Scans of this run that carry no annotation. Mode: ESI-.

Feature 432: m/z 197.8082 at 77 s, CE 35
160.8419:40 162.8389:100 197.8078:3

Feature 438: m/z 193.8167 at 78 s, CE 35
158.8465:100

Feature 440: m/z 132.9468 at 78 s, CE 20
78.9587:16 96.9693:100

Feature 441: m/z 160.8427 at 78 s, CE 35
61.9880:10 73.0292:10 89.0243:12 92.9278:13 146.8411:11 154.0516:9 160.8415:100

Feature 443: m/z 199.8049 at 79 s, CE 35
162.8389:100 164.8358:89 199.8049:4

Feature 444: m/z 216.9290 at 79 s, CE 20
78.9587:25 96.9693:100 127.8698:3

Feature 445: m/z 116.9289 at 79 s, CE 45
99.9254:100 116.9281:6

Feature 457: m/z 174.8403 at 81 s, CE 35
44.9979:2 73.8748:3 78.9587:5 99.9254:10 116.9281:100 129.8698:4 167.8145:3 174.8388:10

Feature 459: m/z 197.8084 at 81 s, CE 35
160.8419:37 162.8389:100 197.8078:3

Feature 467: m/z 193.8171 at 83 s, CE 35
78.9588:3 158.8464:100

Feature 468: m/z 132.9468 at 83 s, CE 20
78.9587:16 96.9692:100

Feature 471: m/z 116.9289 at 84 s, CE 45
99.9254:100 116.9281:6

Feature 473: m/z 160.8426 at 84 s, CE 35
44.9978:19 59.0136:15 66.9675:13 73.0292:33 89.0241:31 92.9276:34 97.9126:15 132.9174:30 160.8417:100

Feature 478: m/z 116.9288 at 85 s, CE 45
100.9256:100

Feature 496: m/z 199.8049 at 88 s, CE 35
93.9089:9 109.9035:6 115.9511:2 162.8388:100 164.8358:88 199.8047:4

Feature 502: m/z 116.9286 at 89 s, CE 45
99.9254:100 116.9281:6

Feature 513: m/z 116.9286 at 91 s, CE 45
100.9255:100

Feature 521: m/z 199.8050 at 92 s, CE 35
66.9438:14 93.9089:73 99.9256:27 99.9563:13 109.9036:35 114.9512:17 115.9513:27 162.8386:87 164.8356:100 183.9460:11 191.8521:11

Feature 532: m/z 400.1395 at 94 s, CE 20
75.8994:4 88.0534:5 92.9276:6 94.9247:8 125.9510:4 126.9621:4 144.8537:5 148.1213:4 151.8963:13 168.2003:4 169.9065:12 174.9556:10 231.0198:95 253.9906:4 275.0094:100 276.0166:28 277.0247:21 293.0202:58 319.2611:4 337.6860:5 378.9867:5

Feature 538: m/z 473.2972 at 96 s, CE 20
86.9511:2 130.9168:2 135.9017:3 145.9306:3 149.1790:2 153.8238:3 167.0565:3 211.0383:4 212.9558:2 215.0245:6 225.0539:91 226.0561:4 302.1617:7 304.1775:100 305.1802:8 348.1676:4 383.2989:4 413.8433:3

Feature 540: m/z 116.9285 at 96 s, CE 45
99.9254:100 116.9281:7

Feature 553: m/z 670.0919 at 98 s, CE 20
323.0277:100 346.0549:15

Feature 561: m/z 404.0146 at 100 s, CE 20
62.0356:3 69.9432:2 78.9587:8 96.9693:3 116.9280:7 134.0467:6 183.8496:2 200.2473:3 287.9630:3 306.0766:6 346.0549:100 347.0580:5 368.0367:8 404.0134:12

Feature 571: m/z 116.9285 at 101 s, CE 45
99.9254:100 116.9281:6

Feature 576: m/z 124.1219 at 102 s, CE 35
77.0555:6 79.9570:81 87.9250:100 105.9356:17 124.1215:65

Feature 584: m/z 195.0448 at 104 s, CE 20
59.0468:3 60.0531:8 61.0594:6 87.0085:2 87.0418:16 88.0147:31 88.0480:42 89.0210:62 89.0543:16 90.0273:12 96.9693:5 104.9287:4 111.0085:2 112.0147:42 113.0210:100 114.0272:65 131.0315:2 132.0378:7 133.0440:3 195.0443:9

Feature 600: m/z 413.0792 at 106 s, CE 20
113.0210:3 114.0272:3 195.0443:100 196.0481:3

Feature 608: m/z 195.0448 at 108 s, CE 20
60.0531:14 61.0594:8 78.9588:11 87.0084:5 87.0418:22 88.0147:46 88.0480:53 89.0210:78 89.0516:5 89.0543:23 90.0189:22 90.0272:10 90.0522:19 91.0253:38 91.0587:9 92.0317:6 96.9612:6 112.0146:45 113.0210:100 114.0189:31 114.0272:65 115.0252:76 116.0314:54 132.0375:5 133.0363:4 134.0420:9 170.0864:5 170.1833:4

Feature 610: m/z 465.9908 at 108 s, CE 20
159.9762:2 176.9788:3 195.0441:6 203.9657:4 204.9735:3 221.0352:14 221.9765:8 227.9628:2 243.9590:4 249.9716:2 261.9688:21 262.9747:5 271.9542:3 272.0196:15 287.0081:3 288.0146:87 289.0178:5 306.0254:8 311.9821:4 316.0098:10 332.0045:100 333.0087:9 359.9992:5 360.9743:4 375.9942:29 376.9973:3 422.0011:6

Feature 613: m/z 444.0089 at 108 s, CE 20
133.9972:3 159.9762:14 160.9792:8 165.9866:3 178.0533:23 179.0563:18 187.9711:8 188.9740:7 196.8943:6 203.9659:53 204.9688:30 205.9764:5 206.0148:7 207.0175:6 221.9763:5 222.0429:15 222.9792:4 223.0455:19 232.9686:82 233.9722:4 248.9634:10 251.0065:3 266.0326:52 266.9695:4 267.0354:100 268.0370:7 292.0122:9 293.0150:25 294.0168:3 294.9996:2 295.8777:6 310.0229:3 311.0256:8 320.9810:7 337.9830:2 338.9906:20

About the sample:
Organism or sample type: Homo sapiens
Acquired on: Thermo Orbitrap Fusion Lumos Tribrid
Study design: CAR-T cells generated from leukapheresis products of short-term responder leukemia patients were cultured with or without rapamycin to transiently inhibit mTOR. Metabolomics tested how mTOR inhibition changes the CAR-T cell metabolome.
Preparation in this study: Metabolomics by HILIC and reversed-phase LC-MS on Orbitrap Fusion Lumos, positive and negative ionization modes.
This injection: health: leukemia, short-term responder to CD19 CAR T therapy; method: reversed-phase negative mode; material: CAR-T cells; treatment: rapamycin (mTOR inhibitor)
Title: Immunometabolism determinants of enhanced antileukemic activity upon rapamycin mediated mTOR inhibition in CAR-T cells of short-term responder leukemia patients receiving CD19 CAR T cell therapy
